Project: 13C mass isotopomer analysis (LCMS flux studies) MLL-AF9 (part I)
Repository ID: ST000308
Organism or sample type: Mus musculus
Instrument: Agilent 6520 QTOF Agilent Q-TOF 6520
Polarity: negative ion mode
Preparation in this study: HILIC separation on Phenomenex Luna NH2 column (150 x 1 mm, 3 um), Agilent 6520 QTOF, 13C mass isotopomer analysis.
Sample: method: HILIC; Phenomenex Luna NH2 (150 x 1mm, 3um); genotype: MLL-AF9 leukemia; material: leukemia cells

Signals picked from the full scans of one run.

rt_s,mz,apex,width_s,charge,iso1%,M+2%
1003,422.087,4.2e3,10,1,27,-
1003,452.096,1.4e3,6,-,-,-
1003,128.033,1.3e3,28,-,-,-
1004,171.137,1.6e3,136,-,-,-
1005,131.034,2.0e3,4,-,-,-
1006,210.989,2.9e3,7,-,-,-
1006,237.006,2.0e3,10,-,-,-
1006,155.033,1.9e3,7,-,-,-
1006,285.097,1.6e3,25,-,-,-
1006,168.041,1.3e3,23,-,-,-
1007,276.928,2.2e3,30,-,-,-
1007,346.058,1.4e3,29,-,-,-
1008,636.244,1.9e3,397,1,30,-
1008,970.474,1.9e3,10,1,52,20
1009,402.993,2.8e3,11,-,-,-
1009,601.008,2.0e3,9,-,-,-
1010,234.919,4.4e3,98,-,-,-
1010,271.999,2.2e3,11,1,20,-
1010,583.039,1.2e3,9,1,50,-
1012,263.007,1.7e3,20,-,-,-
1012,196.904,1.6e3,18,-,-,-
1012,405.157,1.4e3,22,-,-,-
1013,307.078,4.0e3,60,-,-,-
1013,260.917,2.8e3,43,-,-,-
1013,292.888,1.4e3,18,-,-,-
1013,369.224,1.2e3,7,-,-,-
1014,276.931,2.2e3,14,-,-,-
1014,199.804,1.4e3,31,-,-,-
1015,620.021,4.5e3,8,1,23,-
1015,117.019,3.0e3,9,-,-,-
1015,162.839,2.1e3,17,-,-,-
1015,764.050,1.7e3,9,1,32,-
1016,441.131,4.0e3,48,-,-,-
1017,871.406,2.0e3,10,1,54,-
1019,257.924,4.7e3,37,-,-,-
1019,336.899,4.2e3,9,-,-,-
1019,195.810,1.8e3,44,-,-,-
1019,396.863,1.3e3,54,-,-,-
1020,443.130,1.9e3,34,-,-,-
1020,310.901,1.2e3,15,-,-,-
1021,152.985,2.8e3,9,-,-,-
1021,405.153,1.7e3,43,-,-,-
1021,331.918,1.7e3,47,-,-,-
1021,168.042,1.3e3,27,-,-,-
1022,196.901,1.7e3,13,-,-,-
1022,272.089,1.5e3,18,-,-,-
1022,515.282,1.4e3,30,1,46,-
1024,129.018,4.4e3,10,-,-,-
1025,184.983,2.7e3,8,-,-,-
1025,85.029,1.6e3,9,-,-,-
1025,335.901,1.2e3,52,-,-,-
1025,186.991,1.2e3,10,-,-,-
1026,184.985,3.3e3,10,-,-,-
1026,160.841,2.1e3,51,-,-,-
1026,617.238,1.8e3,57,-,-,-
1027,442.134,1.6e3,44,-,-,-
1027,287.912,1.4e3,29,-,-,-
1028,260.917,2.7e3,9,-,-,-
1028,276.928,2.6e3,7,-,-,-
1028,207.066,2.5e3,8,-,-,-
1028,292.890,1.7e3,91,-,-,-
1028,263.002,1.4e3,9,-,-,-
1029,274.051,1.6e3,19,-,-,-
1029,517.267,1.3e3,37,-,-,-
1029,489.269,1.3e3,8,-,-,-
1030,329.091,1.3e3,30,-,-,-
1030,329.921,1.3e3,31,-,-,-
1031,247.040,4.6e3,52,-,-,-
1031,233.923,3.7e3,43,-,-,-
1031,313.906,1.9e3,48,-,-,-
1032,314.905,2.7e3,56,-,-,-
1032,260.919,2.7e3,8,-,-,-
1032,401.016,2.4e3,8,-,-,-
1032,338.894,1.6e3,26,-,-,-
1032,519.109,1.6e3,40,-,-,-
1033,635.248,1.6e3,223,-,-,-
1033,304.062,1.2e3,37,-,-,-
1034,288.913,3.2e3,35,-,-,-
1034,345.089,2.0e3,35,-,-,-
1035,423.993,1.8e3,9,-,-,-
1035,386.015,1.7e3,9,-,-,-
1035,513.289,1.3e3,21,-,-,-
1035,458.220,1.2e3,40,-,-,-
1036,325.028,2.6e3,47,-,-,-
1036,459.967,1.7e3,9,-,-,-
1036,170.996,1.6e3,12,-,-,-
1036,327.027,1.2e3,29,-,-,-
1037,958.746,2.3e3,12,3,143,-
1037,718.806,1.8e3,9,2,104,-
1037,670.222,1.7e3,99,-,-,-
1037,719.054,1.6e3,11,2,66,-
1037,285.097,1.4e3,11,-,-,-
1038,157.121,2.7e3,27,-,-,-
1038,170.997,2.4e3,8,-,-,-
1038,324.943,1.2e3,20,-,-,-
1039,246.968,2.6e3,11,-,-,-
1039,440.131,1.7e3,11,-,-,-
1039,335.902,1.3e3,91,-,-,-
1039,274.054,1.3e3,17,-,-,-
1040,197.807,2.4e3,79,-,-,-
1040,121.029,1.3e3,49,-,-,-
1041,155.945,1.7e3,55,-,-,-
1041,272.091,1.5e3,19,-,-,-
1041,209.933,1.4e3,31,-,-,-
1043,405.157,1.6e3,9,-,-,-
1043,313.908,1.3e3,7,-,-,-
1044,830.357,2.3e3,10,3,100,-
1044,329.922,1.3e3,14,-,-,-
1044,488.269,1.2e3,34,-,-,-
1046,407.006,4.2e3,11,-,-,-
1046,440.949,4.0e3,10,1,21,22
1046,460.957,1.9e3,8,1,24,77
1047,406.004,5.2e3,9,-,-,-
1047,390.115,3.1e3,8,-,-,-
1047,323.029,2.0e3,11,-,-,-
1048,376.100,2.6e3,9,-,-,-
1048,285.101,1.2e3,16,-,-,-
1049,480.971,5.3e3,10,1,23,-
1049,830.024,2.4e3,7,-,-,-
1049,558.944,1.6e3,7,1,28,-
1049,384.983,1.5e3,8,-,-,-
1050,263.005,4.8e3,11,-,-,-
1050,134.047,1.3e3,11,-,-,-
1051,291.083,2.8e3,9,-,-,-
1051,875.032,2.4e3,7,1,28,25
1051,194.905,2.3e3,57,-,-,-
1051,529.992,1.6e3,9,-,-,-
1051,525.974,1.2e3,12,-,-,-
1051,467.981,1.2e3,8,-,-,-
1051,272.955,1.2e3,8,-,-,-
1052,408.010,5.6e3,10,1,24,-
1052,521.934,3.3e3,11,-,-,-
1052,581.974,3.0e3,7,1,33,-
1052,156.941,2.0e3,68,-,-,-
1052,328.049,1.7e3,18,-,-,-
1052,545.977,1.6e3,11,-,-,-
1052,738.657,1.5e3,7,2,65,-
1052,891.005,1.5e3,8,1,43,-
1052,529.996,1.3e3,12,-,-,-
1053,499.953,4.5e3,11,1,18,42
1053,523.936,1.7e3,11,-,-,-
1053,362.083,1.3e3,9,-,-,-
1053,561.955,1.3e3,10,-,-,-
1054,533.172,2.1e3,8,-,-,-
1054,383.997,1.9e3,12,-,-,-
1054,537.909,1.2e3,12,-,-,-
1059,255.230,3.1e3,9,1,24,-
1060,329.919,1.3e3,10,-,-,-
1062,618.233,2.3e3,370,1,41,-
1062,617.242,1.7e3,4,-,-,-
1062,288.066,1.2e3,9,-,-,-
1063,210.928,4.6e3,152,-,-,-
1063,197.808,2.5e3,15,-,-,-
1063,288.909,2.4e3,73,-,-,-
1063,195.032,1.4e3,52,-,-,-
1064,214.913,1.9e3,25,-,-,-
1064,443.131,1.7e3,23,1,38,-
1064,337.897,1.4e3,118,-,-,-
1065,134.894,2.5e3,190,-,-,-
1065,488.264,1.2e3,20,-,-,-
1066,515.280,1.7e3,53,-,-,-
1067,517.269,1.4e3,32,-,-,-
1068,458.218,1.3e3,34,-,-,-
1069,331.917,1.7e3,76,-,-,-
1069,502.250,1.3e3,13,-,-,-
1070,260.918,3.1e3,66,-,-,-
1070,519.110,1.6e3,26,-,-,-
1070,431.177,1.2e3,28,-,-,-
1071,501.264,1.9e3,154,-,-,-
1071,217.004,1.5e3,26,-,-,-
1071,317.096,1.3e3,14,-,-,-
1071,423.093,1.3e3,66,-,-,-
1072,486.249,1.6e3,72,-,-,-
1072,380.903,1.4e3,65,-,-,-
1073,249.031,3.2e3,24,-,-,-
1073,235.180,2.3e3,160,-,-,-
1073,472.246,1.5e3,53,-,-,-
1073,344.030,1.2e3,26,-,-,-
1075,197.806,2.8e3,69,-,-,-
1075,271.156,2.3e3,108,-,-,-
1075,531.279,1.3e3,40,-,-,-
1076,327.029,1.6e3,23,-,-,-
1076,320.066,1.2e3,13,-,-,-
1077,389.118,1.4e3,23,-,-,-
1078,249.035,3.6e3,7,-,-,-
1078,422.109,1.2e3,32,-,-,-
1079,329.920,1.4e3,10,-,-,-
1080,345.088,3.4e3,36,-,-,-
1080,199.804,1.5e3,72,-,-,-
1080,372.133,1.3e3,36,-,-,-
1081,617.239,1.5e3,32,-,-,-
1082,317.096,1.3e3,12,-,-,-
1083,808.119,2.7e3,11,1,32,-
1083,388.130,2.5e3,164,-,-,-
1083,403.555,1.9e3,9,-,-,-
1083,304.063,1.8e3,29,-,-,-
1083,389.123,1.3e3,8,-,-,-
1085,325.029,3.1e3,39,-,-,-
1085,368.997,2.5e3,9,-,-,-
1085,347.089,1.7e3,35,-,-,-
1085,982.401,1.5e3,12,2,96,-
1085,443.129,1.4e3,21,-,-,-
1085,982.903,1.4e3,11,2,79,-
1086,260.513,2.2e3,8,-,-,-
1086,198.953,1.2e3,22,-,-,-
1087,484.047,4.7e3,11,1,20,10
1087,522.031,3.1e3,10,1,28,-
1087,208.534,2.2e3,8,-,-,-
1087,196.903,1.5e3,35,-,-,-
1088,119.034,3.5e3,230,-,-,-
1088,233.923,3.3e3,49,-,-,-
1088,162.838,2.6e3,74,-,-,-
1088,269.516,1.2e3,8,-,-,-
1089,134.047,1.7e3,12,-,-,-
1090,360.970,2.0e3,9,-,-,-
1092,376.943,4.7e3,9,-,-,-
1092,378.949,2.4e3,9,-,-,-
1092,327.025,1.8e3,17,-,-,-
1092,389.121,1.6e3,59,-,-,-
1092,444.237,1.5e3,66,-,-,-
1094,659.310,1.6e3,10,1,53,-
1095,217.003,1.2e3,16,-,-,-
1096,156.944,1.6e3,54,-,-,-
1097,652.045,3.9e3,10,-,-,-
1097,345.089,3.3e3,158,-,-,-
1097,197.808,2.7e3,10,-,-,-
1097,479.971,2.4e3,10,1,24,-
1097,515.947,1.2e3,10,-,-,-
1098,380.906,1.3e3,33,-,-,-
1099,331.104,2.3e3,50,-,-,-
1099,195.810,2.2e3,73,-,-,-
1100,274.051,2.6e3,149,-,-,-
1100,160.841,2.6e3,76,-,-,-
1101,382.547,2.9e3,18,-,-,-
1102,458.221,1.5e3,58,-,-,-
1103,317.094,1.3e3,17,-,-,-
1104,766.104,2.7e3,22,-,-,-
1105,304.062,1.6e3,121,-,-,-
1106,283.262,2.0e3,48,-,-,-
1106,617.238,1.8e3,70,-,-,-
1107,329.091,1.7e3,95,-,-,-
1107,502.255,1.2e3,38,-,-,-
1108,488.266,1.3e3,18,-,-,-
1109,445.224,1.2e3,21,-,-,-
1110,115.075,1.6e3,153,-,-,-
1110,327.026,1.6e3,24,-,-,-
1110,196.903,1.6e3,33,-,-,-
1111,515.283,2.3e3,86,-,-,-
1111,333.103,1.2e3,82,-,-,-
1112,347.090,1.6e3,25,-,-,-
1112,288.067,1.5e3,109,-,-,-
1112,500.654,1.2e3,22,2,66,-
1113,371.536,5.4e3,9,2,29,-
1113,487.280,3.6e3,286,-,-,-
1113,782.038,2.8e3,11,1,33,18
1113,330.080,1.4e3,72,-,-,-
1114,472.248,2.2e3,182,1,43,-
1114,372.134,1.2e3,37,-,-,-
1115,270.938,1.2e3,11,-,-,-
1117,249.032,3.4e3,37,-,-,-
1117,255.232,2.9e3,382,-,-,-
1117,317.096,1.4e3,56,-,-,-
1119,325.028,3.1e3,113,-,-,-
1119,307.080,1.4e3,8,-,-,-
1119,344.030,1.3e3,66,-,-,-
1121,519.933,3.7e3,9,-,-,-
1121,402.010,1.7e3,12,-,-,-
1121,503.953,1.3e3,8,-,-,-
1121,390.127,1.2e3,50,-,-,-
1122,531.283,1.2e3,53,-,-,-
1123,171.137,1.2e3,86,-,-,-
1125,313.909,1.4e3,6,-,-,-
1125,358.156,1.2e3,74,-,-,-
1125,257.817,1.2e3,10,-,-,-
1129,246.889,1.7e3,32,-,-,-
1130,504.942,2.5e3,13,-,-,-
1130,384.985,1.3e3,10,-,-,-
1130,594.850,1.2e3,10,-,-,-
1131,542.901,1.9e3,11,-,-,-
1131,486.973,1.6e3,11,-,-,-
1132,558.873,2.4e3,12,1,26,33
1132,639.860,2.2e3,6,-,-,-
1132,463.972,2.1e3,14,-,-,-
1132,485.970,1.8e3,12,-,-,-
1132,263.005,1.6e3,53,-,-,-
1132,134.047,1.3e3,12,-,-,-
1132,331.919,1.2e3,9,-,-,-
1133,233.925,2.3e3,9,-,-,-
1133,382.549,1.9e3,14,-,-,-
1133,307.077,1.4e3,40,-,-,-
1134,617.876,4.6e3,12,1,19,53
1134,408.010,3.2e3,12,-,-,-
1134,547.949,2.8e3,12,1,23,36
1134,346.061,2.5e3,10,-,-,-
1134,601.897,2.2e3,13,1,37,-
1134,866.124,1.7e3,10,-,-,-
1134,448.003,1.2e3,14,-,-,-
1135,510.001,4.3e3,12,1,25,-
1135,603.904,2.8e3,12,1,32,21
1135,583.903,2.4e3,12,-,-,-
1135,563.932,1.5e3,10,-,-,-
1136,158.925,4.6e3,12,-,-,-
1136,655.831,3.6e3,13,1,22,57
1136,639.855,2.2e3,14,1,23,-
1136,641.863,1.4e3,11,-,-,-
1136,136.890,1.3e3,82,-,-,-
1136,176.979,1.2e3,30,-,-,-
1138,347.087,1.9e3,33,-,-,-
1138,217.002,1.3e3,7,-,-,-
1141,288.909,2.1e3,82,-,-,-
1141,304.066,1.2e3,7,-,-,-
1142,286.912,3.6e3,9,-,-,-
1142,283.265,2.0e3,8,-,-,-
1144,155.948,1.7e3,8,-,-,-
1145,255.821,1.2e3,34,-,-,-
1146,503.272,2.3e3,179,-,-,-
1146,306.855,1.3e3,12,-,-,-
1146,380.907,1.2e3,19,-,-,-
1146,514.293,1.2e3,38,-,-,-
1147,192.904,1.2e3,19,-,-,-
1149,489.275,1.8e3,165,-,-,-
1149,389.117,1.3e3,8,-,-,-
1151,517.269,1.5e3,107,-,-,-
1151,486.247,1.4e3,21,-,-,-
1151,446.230,1.2e3,15,-,-,-
1152,529.287,1.9e3,172,-,-,-
1152,156.988,1.4e3,56,-,-,-
1153,258.763,1.3e3,68,-,-,-
1154,108.901,2.4e3,106,-,-,-
1154,283.262,2.1e3,111,-,-,-
1154,219.844,1.7e3,94,-,-,-
1154,471.257,1.2e3,109,-,-,-
1155,199.803,1.2e3,35,-,-,-
1156,249.032,3.3e3,73,-,-,-
1156,513.295,2.4e3,152,-,-,-
1156,292.890,1.6e3,31,-,-,-
1157,486.248,1.6e3,112,-,-,-
1157,263.005,1.3e3,9,-,-,-
1158,168.912,1.2e3,52,-,-,-
1160,441.134,1.2e3,10,-,-,-
1162,515.282,2.3e3,70,-,-,-
1162,347.090,1.4e3,11,-,-,-
1164,317.096,1.5e3,16,-,-,-
1164,337.896,1.3e3,42,-,-,-
1166,263.007,1.3e3,8,-,-,-
1167,358.156,1.3e3,10,-,-,-
1168,344.032,1.4e3,42,-,-,-
1169,389.119,1.7e3,44,-,-,-
1170,470.255,3.5e3,186,-,-,-
1172,270.879,1.2e3,28,-,-,-
1173,501.263,1.7e3,26,-,-,-
1173,489.273,1.7e3,38,-,-,-
1174,488.274,1.4e3,26,-,-,-
1174,330.079,1.3e3,41,-,-,-
1174,358.151,1.3e3,5,-,-,-
1175,288.906,2.0e3,9,-,-,-
1175,444.238,1.6e3,71,-,-,-
1176,192.902,1.4e3,129,-,-,-
1179,271.156,1.8e3,26,-,-,-
1179,270.883,1.3e3,16,-,-,-
1179,129.090,1.2e3,65,-,-,-
1180,110.898,3.3e3,130,-,-,-
1180,559.937,1.9e3,12,-,-,-
1180,390.129,1.2e3,52,-,-,-
1181,521.981,4.9e3,12,1,21,12
1181,246.890,2.4e3,74,-,-,-
1181,617.237,1.4e3,169,-,-,-
1182,690.166,1.2e3,154,1,38,-
1182,304.059,1.2e3,7,-,-,-
1182,327.023,1.2e3,7,-,-,-
1183,380.906,1.6e3,10,-,-,-
1183,255.818,1.3e3,11,-,-,-
1184,248.885,1.4e3,120,-,-,-
1186,234.921,3.0e3,59,-,-,-
1186,92.927,1.6e3,61,-,-,-
1186,307.078,1.2e3,53,-,-,-
1187,198.953,1.4e3,44,-,-,-
1190,515.279,1.5e3,7,-,-,-
1190,248.882,1.3e3,10,-,-,-
1190,261.054,1.2e3,52,-,-,-
1191,59.014,2.0e3,210,-,-,-
1191,132.937,1.7e3,147,-,-,-
1192,670.222,1.5e3,390,-,-,-
1193,501.264,1.8e3,60,-,-,-
1193,331.915,1.8e3,8,-,-,-
1194,288.911,1.5e3,7,-,-,-
1194,329.091,1.5e3,92,-,-,-
1194,168.911,1.2e3,48,-,-,-
1195,157.122,2.6e3,432,-,-,-
1195,112.895,2.4e3,118,-,-,-
1195,306.852,1.3e3,14,-,-,-
1196,171.138,1.6e3,14,-,-,-
1196,347.092,1.4e3,19,-,-,-
1196,335.899,1.2e3,9,-,-,-
1197,331.102,1.7e3,11,-,-,-
1198,257.820,1.3e3,11,-,-,-
1198,248.043,1.2e3,30,-,-,-
1198,471.257,1.2e3,36,-,-,-
1199,311.910,1.8e3,66,-,-,-
1199,358.155,1.3e3,35,-,-,-
